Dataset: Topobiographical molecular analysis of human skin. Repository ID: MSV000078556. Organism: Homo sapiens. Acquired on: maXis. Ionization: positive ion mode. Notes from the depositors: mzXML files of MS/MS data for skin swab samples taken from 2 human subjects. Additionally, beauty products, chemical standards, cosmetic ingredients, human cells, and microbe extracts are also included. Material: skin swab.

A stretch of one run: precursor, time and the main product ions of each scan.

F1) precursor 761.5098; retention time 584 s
x=761.499 y=24.1 | x=759.558 y=10.0 | x=759.302 y=10.9 | x=758.568 y=16.5 | x=742.505 y=5.3 | x=729.505 y=8.6 | x=729.014 y=10.2 | x=728.626 y=5.6 | x=728.510 y=45.9 | x=728.010 y=71.0 | x=727.509 y=100.0 | x=281.248 y=9.7 | x=215.162 y=6.0 | x=115.114 y=5.8

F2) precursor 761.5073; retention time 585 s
x=759.588 y=7.8 | x=758.981 y=8.1 | x=758.620 y=10.4 | x=758.557 y=8.6 | x=758.018 y=7.1 | x=730.037 y=6.8 | x=729.510 y=21.0 | x=729.014 y=23.3 | x=728.513 y=27.6 | x=728.006 y=60.3 | x=727.506 y=100.0 | x=713.009 y=6.6 | x=621.426 y=6.8 | x=173.149 y=6.3

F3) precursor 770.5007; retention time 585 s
x=770.499 y=46.2 | x=747.461 y=7.8 | x=744.480 y=9.5 | x=729.502 y=13.9 | x=729.015 y=15.3 | x=728.513 y=37.0 | x=728.012 y=67.9 | x=727.657 y=7.8 | x=727.502 y=100.0 | x=714.045 y=11.3 | x=696.511 y=6.9 | x=320.244 y=6.9 | x=265.864 y=6.9 | x=201.019 y=8.4

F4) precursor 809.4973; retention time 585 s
x=806.942 y=6.0 | x=805.567 y=6.4 | x=735.495 y=5.3 | x=729.523 y=6.1 | x=729.008 y=15.9 | x=728.509 y=37.4 | x=728.007 y=81.2 | x=727.507 y=100.0 | x=726.535 y=6.6 | x=726.029 y=15.3 | x=725.532 y=26.6 | x=725.032 y=24.3 | x=234.176 y=4.7 | x=115.112 y=4.5

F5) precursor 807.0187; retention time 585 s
x=804.617 y=5.8 | x=804.574 y=12.0 | x=804.073 y=5.5 | x=729.019 y=5.5 | x=728.511 y=21.4 | x=728.009 y=68.5 | x=727.507 y=100.0 | x=726.535 y=9.5 | x=726.027 y=15.6 | x=725.530 y=30.0 | x=725.033 y=32.6 | x=723.053 y=8.1 | x=722.556 y=13.2 | x=115.110 y=6.2

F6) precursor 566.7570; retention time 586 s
x=566.753 y=100.0 | x=563.392 y=18.7 | x=561.750 y=20.8 | x=561.410 y=57.4 | x=561.076 y=53.6 | x=560.433 y=16.3 | x=560.082 y=13.1 | x=559.757 y=39.5 | x=559.427 y=21.1 | x=301.218 y=14.9 | x=231.191 y=17.0 | x=175.132 y=12.8 | x=173.154 y=23.9 | x=115.109 y=15.9

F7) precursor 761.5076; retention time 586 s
x=761.499 y=26.0 | x=759.895 y=13.4 | x=759.659 y=7.8 | x=759.061 y=5.8 | x=758.564 y=6.4 | x=758.498 y=9.9 | x=729.015 y=15.5 | x=728.509 y=40.0 | x=728.007 y=84.1 | x=727.509 y=100.0 | x=715.023 y=7.6 | x=325.836 y=5.8 | x=220.216 y=5.6 | x=117.095 y=5.8

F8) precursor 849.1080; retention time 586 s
x=849.104 y=70.5 | x=846.092 y=24.4 | x=845.593 y=45.1 | x=845.097 y=100.0 | x=844.593 y=47.1 | x=825.450 y=20.2 | x=770.478 y=21.2 | x=770.001 y=24.4 | x=751.506 y=15.5 | x=728.511 y=26.4 | x=728.005 y=71.0 | x=727.511 y=60.1 | x=137.104 y=16.1 | x=115.113 y=20.2

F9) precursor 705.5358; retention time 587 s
x=705.525 y=23.1 | x=703.179 y=16.2 | x=407.299 y=16.4 | x=365.136 y=24.9 | x=349.260 y=22.4 | x=291.213 y=21.0 | x=289.234 y=35.4 | x=233.175 y=33.6 | x=231.195 y=71.2 | x=175.132 y=41.1 | x=174.157 y=17.3 | x=173.152 y=100.0 | x=117.090 y=24.7 | x=115.113 y=34.3

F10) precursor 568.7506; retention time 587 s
x=567.088 y=100.0 | x=566.753 y=47.4 | x=563.401 y=32.7 | x=563.057 y=38.0 | x=561.745 y=24.4 | x=561.413 y=29.0 | x=561.073 y=69.2 | x=559.430 y=19.2 | x=272.194 y=20.3 | x=243.179 y=31.2 | x=241.195 y=19.2 | x=233.174 y=20.3 | x=214.152 y=27.8 | x=173.153 y=19.5

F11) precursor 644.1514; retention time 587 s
x=642.489 y=100.0 | x=639.469 y=16.8 | x=638.799 y=30.2 | x=638.451 y=17.7 | x=637.148 y=25.0 | x=636.810 y=46.1 | x=385.800 y=16.4 | x=330.236 y=15.9 | x=243.175 y=16.8 | x=233.173 y=26.7 | x=231.193 y=17.2 | x=175.130 y=23.3 | x=173.153 y=26.7 | x=117.090 y=34.9

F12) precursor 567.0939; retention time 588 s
x=567.088 y=100.0 | x=565.103 y=23.8 | x=563.057 y=20.1 | x=561.745 y=30.0 | x=561.413 y=73.3 | x=561.078 y=37.6 | x=560.423 y=22.1 | x=559.421 y=33.3 | x=359.258 y=19.8 | x=330.240 y=20.5 | x=298.736 y=22.8 | x=233.176 y=20.8 | x=173.154 y=21.4 | x=117.090 y=21.4

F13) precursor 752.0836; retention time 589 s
x=752.073 y=100.0 | x=748.542 y=10.2 | x=743.054 y=13.1 | x=737.523 y=8.1 | x=727.533 y=10.5 | x=714.040 y=9.3 | x=709.391 y=9.9 | x=566.886 y=7.8 | x=501.340 y=11.0 | x=236.237 y=10.2 | x=175.131 y=8.4 | x=173.152 y=18.6 | x=117.091 y=7.8 | x=115.113 y=10.5

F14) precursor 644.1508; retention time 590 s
x=642.491 y=100.0 | x=638.804 y=22.9 | x=638.464 y=29.4 | x=638.148 y=16.8 | x=637.822 y=19.5 | x=637.483 y=26.4 | x=637.145 y=31.9 | x=636.811 y=52.1 | x=386.954 y=16.1 | x=231.197 y=21.2 | x=214.156 y=15.1 | x=175.133 y=14.7 | x=173.152 y=28.8 | x=117.090 y=22.9

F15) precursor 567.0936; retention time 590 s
x=567.088 y=88.2 | x=565.439 y=58.8 | x=565.104 y=58.8 | x=563.064 y=67.6 | x=562.079 y=55.2 | x=561.746 y=68.4 | x=561.412 y=62.5 | x=561.076 y=100.0 | x=560.093 y=58.1 | x=559.766 y=46.3 | x=272.195 y=50.0 | x=269.717 y=94.2 | x=243.177 y=47.8 | x=115.111 y=42.7

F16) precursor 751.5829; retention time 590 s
x=750.057 y=46.3 | x=749.568 y=61.2 | x=749.512 y=41.8 | x=748.531 y=74.6 | x=743.553 y=53.7 | x=743.054 y=59.7 | x=503.355 y=40.3 | x=424.336 y=37.3 | x=365.144 y=38.8 | x=231.191 y=68.7 | x=173.152 y=100.0 | x=158.150 y=40.3 | x=117.088 y=80.6 | x=115.113 y=86.6

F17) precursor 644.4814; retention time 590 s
x=644.477 y=100.0 | x=642.823 y=86.9 | x=642.489 y=90.1 | x=640.450 y=32.5 | x=639.135 y=25.8 | x=638.466 y=17.9 | x=637.484 y=29.4 | x=637.153 y=76.6 | x=636.807 y=43.6 | x=545.356 y=17.5 | x=241.201 y=17.1 | x=173.155 y=25.4 | x=117.091 y=28.6 | x=115.109 y=17.5

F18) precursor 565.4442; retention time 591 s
x=565.437 y=63.6 | x=562.731 y=35.3 | x=561.411 y=100.0 | x=561.074 y=80.4 | x=560.100 y=54.3 | x=559.767 y=38.2 | x=559.425 y=41.0 | x=429.278 y=47.4 | x=301.217 y=31.2 | x=272.198 y=37.6 | x=269.714 y=46.8 | x=214.155 y=37.0 | x=173.152 y=49.7 | x=115.111 y=46.2

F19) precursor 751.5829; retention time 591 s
x=751.575 y=100.0 | x=749.580 y=2.3 | x=745.530 y=2.4 | x=743.565 y=4.8 | x=743.073 y=2.1 | x=429.289 y=1.9 | x=273.208 y=2.3 | x=233.173 y=2.0 | x=231.195 y=2.1 | x=175.134 y=2.8 | x=173.153 y=8.0 | x=159.138 y=2.7 | x=117.091 y=7.9 | x=115.112 y=3.6

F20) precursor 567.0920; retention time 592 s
x=567.089 y=100.0 | x=565.105 y=27.9 | x=562.079 y=30.5 | x=561.411 y=97.4 | x=561.078 y=59.3 | x=560.091 y=40.3 | x=559.752 y=27.9 | x=559.423 y=46.0 | x=327.759 y=27.0 | x=272.199 y=48.2 | x=214.154 y=30.1 | x=173.151 y=44.2 | x=117.090 y=35.4 | x=115.111 y=36.7

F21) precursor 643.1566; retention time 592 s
x=643.156 y=100.0 | x=639.792 y=31.4 | x=639.129 y=18.8 | x=638.797 y=27.2 | x=638.470 y=21.5 | x=637.478 y=18.8 | x=637.149 y=18.8 | x=636.820 y=50.8 | x=359.942 y=16.2 | x=298.744 y=33.0 | x=233.173 y=15.7 | x=175.132 y=18.8 | x=173.152 y=26.2 | x=117.090 y=34.0

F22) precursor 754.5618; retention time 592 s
x=754.552 y=46.5 | x=752.577 y=47.8 | x=752.074 y=100.0 | x=751.574 y=89.5 | x=743.562 y=7.3 | x=429.279 y=3.1 | x=269.718 y=4.4 | x=233.174 y=4.4 | x=231.194 y=4.8 | x=174.159 y=4.7 | x=173.152 y=14.5 | x=115.112 y=6.6

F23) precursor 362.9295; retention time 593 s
x=337.897 y=24.1 | x=295.943 y=22.9 | x=295.020 y=36.1 | x=226.950 y=19.3 | x=195.138 y=22.9 | x=184.886 y=28.9 | x=165.078 y=27.7 | x=164.082 y=18.1 | x=163.075 y=100.0 | x=158.962 y=41.0 | x=129.987 y=28.9 | x=106.038 y=28.9 | x=105.033 y=24.1

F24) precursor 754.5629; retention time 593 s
x=754.554 y=54.8 | x=752.576 y=31.6 | x=752.074 y=100.0 | x=751.572 y=90.0 | x=751.501 y=3.4 | x=743.579 y=6.4 | x=299.238 y=4.5 | x=291.209 y=3.3 | x=243.178 y=3.3 | x=231.192 y=6.8 | x=174.157 y=4.6 | x=173.153 y=9.0 | x=117.090 y=8.0 | x=115.111 y=6.5

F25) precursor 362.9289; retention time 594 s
x=342.870 y=70.9 | x=316.844 y=61.3 | x=251.104 y=74.2 | x=226.944 y=41.9 | x=191.156 y=61.3 | x=164.076 y=45.2 | x=163.075 y=100.0 | x=158.963 y=58.1 | x=157.007 y=61.3 | x=151.095 y=67.7

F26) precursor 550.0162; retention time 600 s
x=540.489 y=18.4 | x=539.506 y=18.0 | x=539.000 y=25.8 | x=538.500 y=91.0 | x=537.002 y=15.6 | x=529.499 y=16.4 | x=527.998 y=32.0 | x=527.492 y=17.6 | x=526.988 y=100.0 | x=517.980 y=21.9 | x=508.979 y=14.1 | x=454.937 y=14.1 | x=184.954 y=14.5 | x=115.960 y=26.2
